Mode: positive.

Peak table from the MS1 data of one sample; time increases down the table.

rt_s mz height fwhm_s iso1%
1063 422.346 2.3e1 5 -
1064 661.630 6.3e1 10 -
1064 569.576 4.7e1 11 -
1064 561.509 4.6e1 5 -
1064 675.648 4.2e1 6 -
1064 699.647 2.7e1 6 -
1064 574.531 6.8e1 10 -
1064 623.616 6.7e1 6 -
1064 652.666 6.7e1 8 -
1064 593.577 6.5e1 8 -
1064 642.586 5.8e1 6 -
1064 546.500 5.0e1 13 -
1064 525.512 3.6e1 2 -
1064 484.480 2.8e1 4 -
1064 519.461 2.8e1 4 -
1064 708.504 2.0e1 7 -
1065 607.589 7.1e1 5 -
1065 534.495 6.8e1 7 -
1065 672.628 6.2e1 5 -
1065 469.924 6.1e1 12 -
1065 581.577 5.8e1 4 -
1065 510.501 5.6e1 15 -
1065 619.596 5.5e1 6 -
1065 692.693 5.3e1 7 -
1065 656.608 5.3e1 5 -
1065 633.608 5.2e1 2 -
1065 558.491 4.2e1 3 -
1065 679.675 3.6e1 5 -
1065 545.463 3.3e1 4 -
1065 497.478 2.5e1 6 -
1065 907.809 2.1e1 4 -
1065 530.831 2.1e1 4 -
1065 676.676 7.0e1 4 -
1065 631.579 5.2e1 8 -
1065 551.533 5.1e1 9 -
1065 670.613 5.0e1 4 -
1065 625.646 3.9e1 3 -
1065 532.481 3.9e1 5 -
1065 559.485 3.9e1 5 -
1065 705.693 3.2e1 6 -
1065 724.690 2.5e1 4 -
1065 509.484 2.3e1 8 -
1066 553.542 6.3e1 13 -
1066 595.589 6.0e1 6 -
1066 690.689 5.9e1 7 -
1066 549.518 5.5e1 3 -
1066 628.577 5.3e1 6 -
1066 647.619 5.2e1 6 -
1066 631.593 4.4e1 4 -
1066 698.662 4.3e1 4 -
1066 505.439 2.3e1 4 -
1066 147.931 1.6e1 4 -
1066 658.612 6.8e1 9 -
1066 577.539 6.1e1 5 -
1066 498.500 4.9e1 2 -
1066 541.546 4.0e1 5 -
1067 661.645 4.5e1 5 -
1067 573.500 4.4e1 8 -
1067 561.517 4.0e1 3 -
1067 629.565 3.2e1 4 -
1067 570.458 2.5e1 6 -
1067 701.676 2.0e1 5 -
1067 520.479 5.3e1 10 -
1067 583.598 4.5e1 7 -
1067 685.622 2.7e1 6 -
1068 496.486 4.9e1 5 -
1068 687.649 3.4e1 4 -
1069 486.817 6.0e1 5 -
1069 313.900 5.9e1 3 -
1069 123.958 4.7e1 2 -
1069 104.507 3.9e1 3 -
1070 109.965 5.9e1 2 -
1070 566.717 3.8e1 3 -
1070 139.924 3.7e1 3 -
1070 124.959 3.3e1 2 -
1070 387.810 2.5e1 3 -
1070 109.020 1.7e1 4 -
1071 408.794 6.1e1 3 -
1071 239.887 4.3e1 6 -
1071 163.988 3.1e1 6 -
1073 213.891 5.6e1 6 -
1073 110.520 5.4e1 13 -
1073 282.910 6.2e1 4 -
1073 293.861 5.6e1 3 -
1073 187.959 2.7e1 5 -
1073 253.911 1.9e1 5 -
1074 294.863 7.1e1 3 -
1074 133.928 7.0e1 2 -
1074 160.966 3.2e1 6 -
1075 171.992 6.9e1 9 -
1075 453.775 5.3e1 5 -
1075 320.875 3.3e1 4 -
1075 112.959 7.0e1 15 -
1075 156.968 6.5e1 8 -
1075 149.951 5.6e1 4 -
1075 271.886 3.3e1 4 -
1075 109.018 2.6e1 7 -
1075 217.862 1.7e1 3 -
1075 103.956 1.6e1 10 -
1075 257.886 1.6e1 3 -
1075 124.958 1.5e1 4 -
1076 153.950 2.7e1 5 -
1076 117.937 2.5e1 5 -
1076 406.789 2.2e1 4 -
1076 122.966 1.5e1 10 -
1076 363.798 3.4e1 4 -
1077 610.652 1.4e1 6 -
1077 351.871 2.1e1 3 -
1077 412.762 2.1e1 4 -
1077 426.839 2.0e1 4 -
1077 306.870 1.9e1 7 -
1078 414.747 6.5e1 9 -
1078 415.760 3.5e1 5 -
1078 309.842 2.5e1 6 -
1078 225.900 1.9e1 5 -
1078 127.455 1.7e1 9 -
1078 210.926 5.1e1 4 -
1078 303.879 4.6e1 5 -
1078 310.847 4.4e1 2 -
1078 133.972 2.6e1 9 -
1078 185.917 2.3e1 6 -
1078 607.646 2.1e1 5 -
1078 127.966 1.7e1 6 -
1079 223.911 3.5e1 6 -
1079 350.861 3.0e1 6 -
1079 145.930 2.7e1 3 -
1079 125.469 2.7e1 12 -
1079 180.988 2.1e1 5 -
1079 163.992 1.9e1 5 -
1079 459.752 1.7e1 4 -
1079 206.434 1.3e1 6 -
1079 259.887 3.6e1 3 -
1079 556.689 1.8e1 5 -
1079 261.899 1.7e1 5 -
1079 578.649 1.6e1 6 -
1079 369.746 1.4e1 3 -
1080 305.869 5.9e1 6 -
1080 275.891 3.6e1 13 -
1080 241.386 2.0e1 5 -
1080 151.954 1.9e1 5 -
1080 171.995 5.5e1 9 -
1080 410.772 4.4e1 12 -
1080 199.985 2.7e1 7 -
1080 223.986 1.9e1 2 -
1080 165.979 1.9e1 7 -
1081 415.748 3.2e1 3 -
1081 525.697 1.9e1 3 -
1081 249.387 2.7e1 10 -
1081 195.920 2.0e1 4 -
1081 134.474 1.6e1 9 -
1081 494.761 1.5e1 4 -
1082 149.953 3.7e1 12 -
1082 335.875 2.2e1 6 -
1082 136.458 1.9e1 15 -
1082 405.796 1.5e1 4 -
1082 174.451 1.4e1 4 -
1082 310.851 5.7e1 3 -
1082 169.981 3.4e1 5 -
1082 131.972 3.0e1 7 -
1083 165.447 6.0e1 14 -
1083 144.986 3.1e1 4 -
1083 183.991 2.1e1 4 -
1083 294.852 1.7e1 6 -
1083 122.966 1.3e1 4 -
1083 210.924 3.4e1 4 -
1083 562.666 2.0e1 3 -
1083 139.000 1.9e1 4 -
1084 486.768 2.0e1 6 -
1084 570.670 1.4e1 6 -
1084 108.964 1.4e1 6 -
1084 131.929 1.7e1 6 -
1084 423.773 1.6e1 4 -
1084 480.712 1.5e1 3 -
1085 117.959 1.7e1 4 -
1085 115.971 4.5e1 3 -
1085 144.932 2.1e1 5 -
1086 195.923 2.4e1 3 -
1086 451.789 1.5e1 3 -
1086 413.762 1.3e1 5 -
1086 210.927 3.1e1 7 -
1086 185.917 2.1e1 5 -
1086 125.965 1.7e1 4 -
1087 335.871 1.9e1 4 -
1087 143.960 5.0e1 13 -
1087 259.888 3.1e1 4 -
1087 144.981 2.5e1 4 -
1087 244.866 1.7e1 8 -
1088 126.963 2.1e1 5 -
1089 115.968 4.6e1 9 -
1089 138.974 1.4e1 4 -
1089 414.739 3.7e1 3 -
1089 117.936 2.6e1 5 -
1090 263.865 3.0e1 5 -
1091 142.961 6.1e1 15 -
1091 171.991 2.7e1 5 -
1091 153.943 1.5e1 5 -
1092 293.844 3.3e1 6 -
1092 112.957 3.0e1 6 -
1094 262.855 1.7e1 3 -
1094 100.511 1.3e1 6 -
